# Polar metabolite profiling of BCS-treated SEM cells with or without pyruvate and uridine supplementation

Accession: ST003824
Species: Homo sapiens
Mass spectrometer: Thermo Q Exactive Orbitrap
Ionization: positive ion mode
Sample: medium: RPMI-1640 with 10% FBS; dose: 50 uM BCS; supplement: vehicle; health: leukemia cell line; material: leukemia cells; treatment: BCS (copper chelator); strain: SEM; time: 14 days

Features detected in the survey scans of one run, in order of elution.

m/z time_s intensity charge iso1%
169.133 190 6.1e4 - -
693.985 190 5.2e4 - -
247.166 191 2.7e5 - -
167.092 191 2.3e5 - -
232.117 191 2.1e5 - -
120.065 191 1.4e5 - -
455.176 191 1.3e5 - -
188.091 191 7.1e4 - -
399.062 191 5.8e4 - -
139.123 191 4.8e4 - -
140.070 191 4.7e4 - -
214.107 191 4.5e4 - -
124.039 191 4.4e4 - -
425.135 191 4.1e4 - -
172.116 193 1.4e5 - -
192.086 193 8.6e4 - -
173.092 193 5.6e4 - -
112.075 193 5.1e4 - -
304.083 193 4.7e4 - -
559.994 193 4.3e4 - -
104.070 194 4.8e5 - -
188.128 194 4.2e5 1 11
250.987 194 3.4e5 - -
170.092 194 2.2e5 - -
203.175 194 1.5e5 - -
302.195 194 7.9e4 - -
141.065 194 6.2e4 - -
242.222 194 5.5e4 - -
142.061 194 5.5e4 - -
200.091 194 5.2e4 - -
286.127 194 5.2e4 - -
212.128 194 4.8e4 - -
204.086 194 4.6e4 - -
198.076 194 4.2e4 - -
498.878 196 5.6e5 1 18
142.122 196 3.4e5 - -
124.112 196 1.6e5 - -
313.101 196 1.3e5 - -
136.087 196 1.2e5 - -
942.811 196 1.2e5 - -
